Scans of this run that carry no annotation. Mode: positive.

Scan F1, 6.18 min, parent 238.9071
<mz_array>54.9360 56.9060 64.9350 67.0160 68.9950 73.0250 84.9551 89.0530 91.0161 95.0071 98.9960 105.0240 109.0200 111.0980 119.0220 120.9870 123.0931 124.9760 133.0230 137.0110 145.0150 147.1340 148.9320 156.9450 161.1001 163.0400 166.9991 168.9110 171.1260 179.1020 181.0070 182.8961 193.1810 210.8050 211.1310 221.0690</mz_array>
<intensity_array>7 10 4 4 8 42 6 33 100 16 5 23 4 5 5 5 14 4 10 4 4 6 11 5 5 10 12 6 8 4 5 9 4 5 6 98</intensity_array>

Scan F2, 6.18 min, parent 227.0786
<mz_array>54.9431 73.0161 83.0971 84.9881 90.9690</mz_array>
<intensity_array>21 4 11 2 100</intensity_array>

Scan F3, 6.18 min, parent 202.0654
<mz_array>43.9171 57.0441 57.9761 61.9821 84.0751 85.0001 99.1121 101.0200 102.0760 123.0981 145.0201 146.0660</mz_array>
<intensity_array>7 6 2 40 9 9 5 3 100 7 11 3</intensity_array>

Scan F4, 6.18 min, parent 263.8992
<mz_array>57.0330 57.9201 67.0180 80.9171 82.9030 83.9950 84.9470 85.9011 98.9640 100.0200 123.1500 142.9620 144.0160 145.0161 150.8730 158.9701 162.0030 174.0111 201.9840 204.0520 205.9311 217.9280 220.0130 222.0791 236.0840 246.0930 246.9150</mz_array>
<intensity_array>3 5 3 12 3 7 3 2 2 3 15 3 5 7 2 2 3 3 4 47 5 3 6 100 2 6 3</intensity_array>

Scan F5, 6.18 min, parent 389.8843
<mz_array>80.9950 84.0790 90.8950 101.9750 102.9980 123.0841 143.0170 144.9570 159.0900 184.0680 188.9111 193.8421 202.1701 203.1660 208.9171 216.2550 217.2710 225.8830 234.0140 245.0500 246.1490 249.1111 254.0140 256.7121 270.8720 275.7450 276.0661 284.1050 284.7740 285.2881 290.0661 301.9330 327.0431 331.8771 354.9590 356.2570</mz_array>
<intensity_array>27 18 100 97 11 61 50 16 12 38 13 16 72 13 13 21 20 34 13 12 23 11 15 13 12 13 20 14 33 34 26 11 11 11 12 14</intensity_array>

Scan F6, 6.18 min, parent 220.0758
<mz_array>57.0260 76.9021 78.0210 82.9801 88.0260 90.9490 92.0350 95.0331 96.0750 105.0380 108.0571 116.9821 118.9460 122.0771 131.9630 132.9750 135.8421 136.9890 141.1531 142.0560 144.9591 147.8330 148.9821 153.9451 158.0060 159.0060 159.9441 161.0140 162.1400 173.9271 175.8571 177.0390 178.0550 202.0420 204.1080 205.1281</mz_array>
<intensity_array>7 4 4 7 11 9 7 32 23 12 6 7 13 6 5 7 26 13 4 29 4 6 4 6 4 4 7 6 4 4 5 11 6 100 8 9</intensity_array>

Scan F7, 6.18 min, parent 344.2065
<mz_array>66.9281 72.9861 80.9850 83.0150 86.1081 87.0130 89.1030 90.9461 99.0950 101.0160 102.0581 104.0561 105.0640 109.0180 123.0650 142.9851 144.0880 144.9541 159.0670 163.8740 170.2110 201.8510 203.0030 208.9710 216.1120 217.7970 220.2130 221.0390 225.8880 237.0510 244.0991 260.0930 290.8850 302.2341 316.1911 327.2580</mz_array>
<intensity_array>4 3 10 4 14 6 5 13 4 3 16 3 3 3 19 4 33 3 3 17 4 3 100 4 12 5 6 5 17 5 5 5 5 3 4 10</intensity_array>

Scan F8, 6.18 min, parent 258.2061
<mz_array>57.0510 57.9260 68.9621 72.0230 80.9470 83.0441 84.0351 98.9851 101.0090 102.0960 113.9181 115.1560 118.0331 123.0641 124.9480 128.9830 142.0490 143.0090 144.9561 156.1070 156.8191 158.1040 174.1050 175.8711 176.1851 183.9511 185.9351 188.1931 200.0670 201.9190 203.2440 212.0850 213.9030 215.8280 230.0311 240.1441</mz_array>
<intensity_array>24 100 9 8 33 10 13 6 36 26 4 4 31 48 9 4 6 8 8 5 5 84 14 10 5 9 10 5 17 27 5 31 22 7 97 6</intensity_array>

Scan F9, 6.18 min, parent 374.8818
<mz_array>80.8761 82.9950 84.0311 90.9310 93.0571 99.1061 123.0850 134.8591 140.0830 143.0560 158.8891 162.9820 170.9900 190.9480 201.9060 202.9280 216.0300 216.9451 234.0350 238.9970 247.2730 249.0481 250.9400 255.0311 256.9320 258.7520 260.8300 271.0370 284.8000 286.8200 288.9650 306.9920 313.0211 314.9881 317.0131 356.8810</mz_array>
<intensity_array>9 5 4 100 4 11 13 5 7 4 27 4 36 5 10 4 10 7 7 14 4 14 4 10 5 6 4 9 6 8 6 6 5 6 5 8</intensity_array>

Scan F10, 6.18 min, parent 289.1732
<mz_array>64.9221 81.0070 90.9270 98.9780 123.0980 148.1331 149.1200 165.1030 166.0320 168.8750 215.1140 220.9010 228.8900 230.9970 271.0861</mz_array>
<intensity_array>3 3 100 8 3 93 2 3 57 2 3 18 4 2 3</intensity_array>

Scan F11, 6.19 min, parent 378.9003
<mz_array>80.9321 84.0061 90.9650 102.0531 106.8870 123.1030 134.9540 143.0981 159.0820 172.0231 174.9590 184.1710 184.9300 191.1050 193.0080 202.1250 202.9790 212.9871 216.1010 230.8641 232.0290 242.8160 243.1490 250.1290 260.1160 260.9140 262.9600 270.9450 272.1540 272.8020 283.0311 284.9100 310.8290 323.1050 324.2380 351.0121</mz_array>
<intensity_array>57 24 32 27 51 85 15 100 18 22 49 15 18 14 15 61 42 9 53 12 9 31 43 61 72 13 10 11 31 11 17 14 78 9 24 10</intensity_array>

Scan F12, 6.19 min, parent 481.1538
<mz_array>84.0951 91.0520 102.0901 142.0840 159.8711 161.9700 166.0790 184.1281 210.0070 216.0410 243.0630 246.1771 265.2660 277.6981 278.0470 298.1740 298.6860 299.9680 302.1100 317.9101 335.0011 336.3980 340.9050 346.0300 355.9090 367.7020 369.0131 374.8331 382.9310 384.2600 393.6821 410.3611 413.6711 436.2910 442.4000 442.8650</mz_array>
<intensity_array>9 11 11 30 5 6 15 52 18 6 8 6 6 5 6 100 11 6 9 5 4 6 8 6 4 5 6 10 5 5 5 6 10 7 9 5</intensity_array>

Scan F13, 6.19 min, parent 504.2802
<mz_array>73.0390 80.8750 84.0450 102.0670 121.0050 123.1610 128.9880 142.0141 148.9300 149.9200 159.0481 163.9711 184.2201 216.0780 239.0850 246.2260 250.8221 259.9060 290.1411 298.9181 300.0621 312.6660 315.9750 345.0911 345.8450 360.1750 361.2300 363.1431 364.2080 367.8121 404.1880 414.9300 415.9410 416.2550 464.4740 468.3640</mz_array>
<intensity_array>9 9 9 46 6 55 8 11 21 14 13 18 15 100 9 42 14 9 59 33 21 10 6 7 11 20 14 13 22 12 75 10 23 11 12 47</intensity_array>

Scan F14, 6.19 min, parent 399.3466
<mz_array>54.9850 56.9110 57.9430 71.0640 80.8860 83.0260 83.9831 85.0510 86.0210 88.0010 100.9870 102.0240 110.9060 123.0841 129.9060 142.9531 167.0020 193.0040 199.1221 200.1800 201.9740 210.9890 213.1300 214.8860 221.0930 240.8090 241.1230 241.9370 247.0660 259.0190 269.0640 274.2331 277.0270 300.0500 302.3200 352.0510</mz_array>
<intensity_array>10 13 5 6 5 10 6 5 15 10 9 10 10 8 9 6 7 10 20 14 5 5 8 59 17 22 24 5 5 100 6 7 6 9 7 20</intensity_array>

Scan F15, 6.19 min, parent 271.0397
<mz_array>54.9240 57.0121 58.0020 68.9750 71.0301 80.9331 82.9300 85.1051 88.0160 91.0321 95.0740 97.0601 99.0340 103.0060 105.0001 109.1041 117.0520 120.9901 123.1420 133.0260 134.9610 141.0111 142.1470 142.9820 145.0060 158.0900 163.0010 164.9311 182.9951 202.0221 202.9050 213.0121 220.8740 225.0750 242.9200 253.0930</mz_array>
<intensity_array>7 16 9 6 8 19 10 6 5 9 9 5 8 6 76 4 18 4 11 5 100 5 9 7 9 7 4 7 4 9 20 4 14 7 17 5</intensity_array>

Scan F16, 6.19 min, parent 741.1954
<mz_array>73.0170 101.9500 119.9310 148.9681 165.9420 225.1901 226.8381 258.1320 279.0961 281.0860 282.9330 299.0530 341.1481 343.0271 344.9501 358.9940 379.0540 392.9491 400.1750 409.1530 414.7090 424.7410 428.8050 429.4370 438.0630 445.9280 460.8780 499.6861 561.1011 608.4310 610.2040 619.9241 623.8840 627.8381 650.1591 696.1990</mz_array>
<intensity_array>30 11 17 40 13 21 14 15 21 37 26 100 18 15 25 58 39 30 11 12 11 11 26 26 13 36 10 25 11 11 16 34 17 19 17 15</intensity_array>

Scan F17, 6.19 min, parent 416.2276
<mz_array>81.0100 84.0070 102.0591 115.1260 119.1271 123.1170 159.0051 161.9261 176.0330 202.0860 216.1470 227.9300 242.1830 284.0811 345.9840 416.2310</mz_array>
<intensity_array>4 4 4 3 2 41 9 3 5 61 100 4 6 2 3 60</intensity_array>

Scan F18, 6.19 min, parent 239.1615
<mz_array>54.9400 57.0121 58.9260 66.9670 70.9800 73.0210 81.0260 82.9680 90.9940 95.0400 97.0341 99.0850 105.1271 107.0150 109.1210 111.1400 117.0601 119.0960 121.0090 123.0590 125.0711 133.0241 135.1531 137.1151 148.9170 151.1460 162.8680 164.9790 167.0491 169.0380 170.8580 183.0580 197.1080 211.1640 215.8891 221.0290</mz_array>
<intensity_array>7 27 6 8 5 39 11 8 100 17 8 4 31 5 7 10 4 10 6 13 5 8 5 8 7 5 7 4 6 6 6 6 7 5 4 99</intensity_array>

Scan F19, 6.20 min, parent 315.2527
<mz_array>56.9791 58.0210 61.9961 71.0420 81.0171 84.0320 85.0410 90.9700 92.0291 93.0620 95.1150 101.0080 102.1171 121.0410 123.1210 134.9470 139.0490 143.0470 145.0121 149.0990 149.9160 150.9420 184.0770 185.0081 189.0640 193.0831 202.1040 203.0190 206.1070 215.1420 226.1421 227.0610 245.0961 246.1930 265.1660 302.2620</mz_array>
<intensity_array>19 6 14 8 28 15 9 29 15 6 7 7 100 12 59 11 18 27 19 18 9 7 12 9 11 42 37 22 5 7 6 6 6 43 9 11</intensity_array>

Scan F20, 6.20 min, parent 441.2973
<mz_array>66.9930 95.0460 98.9580 102.1261 110.9790 140.0311 151.0780 168.8470 184.2170 185.9790 188.8021 202.1650 220.7551 224.8670 245.0441 258.1171 284.1851 296.2791 300.1731 302.0871 303.7700 304.8610 315.1010 321.9481 323.0110 334.8360 341.2300 344.9651 352.1640 354.1011 355.2470 363.1350 381.2050 402.4450 423.8350 441.3030</mz_array>
<intensity_array>1 1 37 12 2 9 1 2 7 1 1 2 1 1 1 2 2 1 3 4 1 1 6 1 1 4 4 1 14 1 2 1 1 1 1 100</intensity_array>

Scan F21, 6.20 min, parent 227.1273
<mz_array>42.9140 54.9070 56.9810 59.9480 64.8950 67.0270 71.0010 73.0131 73.8831 80.9681 83.0731 84.0911 85.0400 86.9460 88.1181 91.0141 91.9650 95.0610 99.0601 105.0990 108.0180 109.0530 116.0041 123.1300 127.0291 128.0561 138.9541 145.0020 147.1471 151.0661 169.0211 172.0120 200.0300 205.1070 209.9730 218.2061</mz_array>
<intensity_array>5 44 11 16 8 5 9 3 6 5 17 17 6 6 10 100 42 8 7 8 5 3 3 5 3 4 3 9 3 3 4 4 9 3 18 5</intensity_array>

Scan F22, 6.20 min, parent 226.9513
<mz_array>42.9061 54.9510 56.9410 67.0150 69.0020 70.0601 71.0191 81.0011 83.0450 84.9640 88.0851 90.8950 92.9781 97.0790 99.0980 100.0331 100.9660 105.0480 108.0541 109.0070 111.0710 114.0051 115.1521 116.9620 128.9510 137.0510 142.1250 151.0260 155.0740 159.0381 161.0180 168.9670 173.1650 187.0171 201.0081 219.0481</mz_array>
<intensity_array>11 32 22 9 43 8 9 22 25 8 15 39 17 10 7 100 9 26 26 12 21 21 19 9 8 6 10 43 8 12 15 6 10 7 9 9</intensity_array>

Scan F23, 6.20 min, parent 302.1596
<mz_array>57.0320 58.0140 61.9341 80.9621 84.0230 86.1220 87.0490 99.1140 102.0831 123.1460 128.1430 145.0000 161.9610 176.0240 202.1301 242.0270 242.9301 302.1570</mz_array>
<intensity_array>4 10 10 9 4 5 3 13 100 42 6 5 9 4 26 3 3 69</intensity_array>

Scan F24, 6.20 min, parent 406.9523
<mz_array>80.9220 82.9150 84.0290 90.9621 102.1060 104.8891 134.9931 142.9481 144.9181 158.9180 166.1320 202.8631 203.1840 218.9781 220.8880 224.7850 227.0390 231.1401 234.8950 240.9450 242.8771 249.1971 268.9401 270.7900 271.1910 280.9010 287.0090 288.9850 292.7490 293.1290 305.0091 310.7610 311.0610 338.8970 339.3300 378.8470</mz_array>
<intensity_array>18 7 5 16 10 4 100 7 7 14 5 13 11 6 12 4 8 4 7 8 9 5 6 47 33 5 5 5 15 5 7 6 8 26 4 5</intensity_array>

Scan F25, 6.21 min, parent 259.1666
<mz_array>80.9960 86.0910 88.0360 100.0220 101.0810 108.9880 118.0611 123.1641 129.0150 130.0480 131.9510 137.0770 139.0630 140.9030 142.0570 146.9540 154.8980 156.9041 157.9041 158.9810 166.9731 168.8580 173.1140 175.0070 182.9620 185.0360 185.8700 186.8120 188.9450 190.9541 201.0061 212.9951 214.9710 231.0021 240.9051 246.9060</mz_array>
<intensity_array>12 21 8 7 12 5 13 6 24 7 10 6 5 9 8 7 5 23 9 100 24 6 6 11 17 13 5 5 8 35 7 31 45 6 9 15</intensity_array>

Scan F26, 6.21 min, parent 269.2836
<mz_array>42.9340 54.9120 56.9901 69.0930 71.1031 81.0320 83.0990 85.0990 95.0720 96.9650 99.0041 108.9940 111.0761 132.9600 135.0560 152.8650 188.9401 209.0160 213.1251</mz_array>
<intensity_array>2 28 14 7 5 7 8 6 2 7 100 3 5 4 2 2 8 3 3</intensity_array>

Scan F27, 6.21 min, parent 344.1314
<mz_array>56.9550 73.0570 74.9400 80.9670 85.9211 87.0700 89.0350 90.9501 95.0780 102.1230 103.0861 123.1100 130.0261 142.9780 144.0430 144.9160 159.0231 159.9401 164.0810 168.1621 172.0010 202.1340 203.0511 208.8660 216.1580 220.0800 221.1700 222.0641 226.0020 244.2670 246.1500 248.7250 275.9111 315.8311 326.1301 327.1310</mz_array>
<intensity_array>4 4 3 8 8 3 8 14 4 6 3 18 4 3 24 3 6 3 13 3 3 5 100 4 7 8 3 6 14 4 6 3 3 4 3 9</intensity_array>

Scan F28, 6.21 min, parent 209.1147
<mz_array>54.9641 56.9420 58.9071 67.0080 68.9980 80.9670 82.9280 89.0160 91.0390 95.0770 97.0530 105.0890 106.9611 109.1381 111.0830 121.0730 123.0850 125.0161 131.0080 135.0630 139.0550 140.9770 145.0520 146.0141 149.0350 151.0670 153.0561 163.0630 166.9551 180.8770 185.8770 191.0650 193.0820 194.1361 198.8551 204.0010</mz_array>
<intensity_array>15 60 23 14 14 100 95 31 30 44 43 14 34 22 23 25 30 33 21 35 16 17 24 15 48 20 46 24 22 25 20 29 32 12 18 32</intensity_array>

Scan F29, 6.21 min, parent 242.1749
<mz_array>54.9150 57.9860 68.9131 81.0501 82.9841 86.0490 99.0250 100.0040 100.9990 102.0360 104.9831 110.0961 114.0410 114.9671 115.9640 123.1670 126.0831 128.0611 130.0360 141.9380 146.0091 152.9331 158.0030 158.9950 159.9250 163.9931 173.9811 176.0390 176.9050 184.0451 198.0041 200.1680 213.9610 215.9431 223.9261 233.9760</mz_array>
<intensity_array>3 3 2 4 2 64 4 3 7 5 3 3 20 3 4 5 66 2 9 3 3 3 100 4 32 8 3 39 2 2 3 2 17 85 2 9</intensity_array>

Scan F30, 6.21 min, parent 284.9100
<mz_array>54.9460 56.9820 71.1000 80.8980 84.0700 85.0350 89.1120 90.9740 95.0351 97.0260 99.0031 104.9550 111.9711 116.8890 123.1030 142.1100 143.0700 143.9080 144.9920 148.8840 159.0060 160.0000 160.9570 164.9640 188.9450 202.0241 202.9820 211.2080 213.9721 215.9590 217.1430 226.8181 243.9960 267.1620 268.7690 269.1160</mz_array>
<intensity_array>6 4 4 100 10 5 4 40 3 4 14 5 4 3 9 8 9 6 7 19 5 19 5 3 4 11 5 4 6 9 5 3 7 7 4 9</intensity_array>

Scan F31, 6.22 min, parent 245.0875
<mz_array>43.9080 54.9601 56.9640 80.9671 83.1200 84.9891 86.9971 98.9631 100.0720 102.0930 103.0500 105.0080 109.0231 115.0230 119.1341 122.9580 125.9811 140.9660 144.1260 145.0470 147.1780 160.8560 162.9940 164.9390 170.9960 173.8060 177.1120 184.9020 187.0800 199.1550 202.1340 203.1841 204.0490 216.8930 222.0250 227.1100</mz_array>
<intensity_array>4 12 6 9 8 12 4 12 5 17 4 6 4 5 6 5 12 4 6 43 4 10 13 4 4 4 6 6 4 4 17 5 100 8 86 16</intensity_array>

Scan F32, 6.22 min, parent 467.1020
<mz_array>80.9420 84.0531 90.9980 100.9840 122.9830 134.9850 173.0211 184.0101 191.0100 202.0900 204.7851 216.8640 218.8340 226.9631 241.1341 247.1631 251.2360 262.8831 270.8160 273.0150 279.0171 288.7341 303.2431 310.7350 312.8860 329.2751 330.7170 331.1771 339.1740 353.0981 360.8260 370.4550 370.9370 385.0731 398.9490 409.4711</mz_array>
<intensity_array>34 23 39 14 16 100 17 25 16 20 15 16 64 24 14 15 15 39 45 22 18 14 22 31 15 14 26 47 22 45 31 16 18 20 35 29</intensity_array>

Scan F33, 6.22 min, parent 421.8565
<mz_array>64.9100 80.9690 82.9370 90.9070 92.0200 102.0740 122.9791 143.1020 155.9930 158.8560 160.0181 176.0911 194.0221 202.0660 216.0811 216.9090 217.9490 225.9081 227.9770 250.1800 258.9650 280.8130 285.3011 285.8980 293.3270 298.2131 307.9260 315.3391 325.6660 326.0440 354.0130 363.9621 365.9330 375.8161 393.7581 403.8410</mz_array>
<intensity_array>15 59 33 61 13 13 28 39 19 47 25 18 12 43 28 66 49 12 20 13 18 26 17 34 15 18 44 22 100 56 22 13 26 19 12 18</intensity_array>

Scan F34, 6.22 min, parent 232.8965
<mz_array>54.9620 56.9350 58.8900 69.0800 81.0631 82.9820 85.1150 86.0090 91.0000 95.0451 96.9730 101.0401 105.0070 107.0690 116.9860 119.1250 123.1040 133.0710 135.0790 145.0251 148.8940 150.9481 152.9421 154.8870 156.9681 159.0480 166.8360 170.9610 175.0390 187.0840 189.0521 190.9001 194.9551 204.8900 215.1680 218.8151</mz_array>
<intensity_array>12 21 23 9 16 25 12 15 11 11 65 9 100 12 10 16 12 21 10 12 9 14 8 9 10 21 9 8 29 33 19 8 17 31 40 11</intensity_array>

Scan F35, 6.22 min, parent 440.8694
<mz_array>80.8980 90.9550 99.0370 123.0140 126.9740 135.0830 158.8610 168.9091 198.9390 202.0350 226.9740 230.8660 236.9200 247.2451 247.9581 248.8080 250.0000 254.9681 261.0351 274.9040 284.7231 299.9961 304.8370 315.0680 323.2180 326.6801 327.0700 328.9340 343.7920 350.8641 352.0901 371.2910 372.9301 383.0050 413.1040 430.1410</mz_array>
<intensity_array>26 51 100 6 6 4 34 23 4 6 5 9 17 4 4 5 5 4 6 5 4 5 14 8 6 5 7 6 6 7 30 4 17 9 8 4</intensity_array>

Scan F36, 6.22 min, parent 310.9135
<mz_array>64.9350 72.9921 80.9981 91.0630 134.9590 140.8810 145.0991 158.9320 164.9230 175.0090 185.0790 214.8750 221.0181 223.0760 225.0860 226.8280 227.2461 230.8671 238.2010 239.1411 239.8651 242.8761 253.0961</mz_array>
<intensity_array>3 17 4 20 4 3 2 2 3 9 6 2 82 3 35 5 6 5 2 100 3 25 4</intensity_array>

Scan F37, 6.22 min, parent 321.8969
<mz_array>65.0050 84.0780 85.0360 99.0460 120.0051 122.9910 123.9640 143.0880 144.0440 144.9951 159.0081 161.9841 164.0280 165.1200 180.9901 184.0350 185.8711 193.1671 202.0940 202.9670 203.9900 208.9570 214.2711 215.9500 221.7801 225.9320 231.8780 240.7731 243.9001 245.1200 246.0921 253.9970 258.0470 260.1641 301.9070 302.3011</mz_array>
<intensity_array>10 32 9 28 9 65 9 58 16 35 30 11 71 8 18 19 18 31 76 12 9 50 12 30 22 100 10 11 14 9 11 15 12 42 9 14</intensity_array>

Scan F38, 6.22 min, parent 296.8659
<mz_array>64.8820 72.9830 74.9230 78.9610 80.9631 82.8790 84.9591 91.0201 92.9440 99.0261 101.9651 108.9690 123.0640 135.0810 142.0101 158.9701 160.9660 163.9880 170.9540 176.9441 195.2110 207.9491 211.9850 213.0351 222.8441 225.0890 225.9660 226.9931 229.0020 230.9541 264.8391 267.0840 269.0420 281.0160 283.0400 286.8981</mz_array>
<intensity_array>5 22 5 4 47 5 3 74 8 4 3 4 3 3 3 4 36 3 22 3 3 3 3 3 4 39 13 100 35 7 5 4 6 27 32 3</intensity_array>

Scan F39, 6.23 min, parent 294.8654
<mz_array>73.0591 81.0100 84.0550 90.9960 102.0830 123.1220 143.0480 158.8360 202.1230 216.1350 224.9460 226.9710</mz_array>
<intensity_array>12 5 3 100 5 6 4 26 5 3 49 11</intensity_array>

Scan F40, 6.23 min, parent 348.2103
<mz_array>71.0000 80.9410 87.9830 90.9751 99.1160 102.0410 102.9660 117.0861 123.0780 124.0771 125.0260 142.0340 143.0011 163.9911 169.0291 184.1780 184.7770 191.0460 198.0771 202.0581 206.0060 206.8630 208.1730 212.0611 223.8740 224.9721 227.1100 234.1980 246.0860 247.0641 248.0800 249.8760 259.1360 271.9611 276.1390 297.7720</mz_array>
<intensity_array>3 10 7 8 25 9 6 6 9 6 6 20 6 8 5 100 6 6 3 10 4 4 5 3 9 17 4 5 8 3 6 3 6 5 5 4</intensity_array>

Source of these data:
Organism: Homo sapiens
MS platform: Orbitrap Eclipse
Study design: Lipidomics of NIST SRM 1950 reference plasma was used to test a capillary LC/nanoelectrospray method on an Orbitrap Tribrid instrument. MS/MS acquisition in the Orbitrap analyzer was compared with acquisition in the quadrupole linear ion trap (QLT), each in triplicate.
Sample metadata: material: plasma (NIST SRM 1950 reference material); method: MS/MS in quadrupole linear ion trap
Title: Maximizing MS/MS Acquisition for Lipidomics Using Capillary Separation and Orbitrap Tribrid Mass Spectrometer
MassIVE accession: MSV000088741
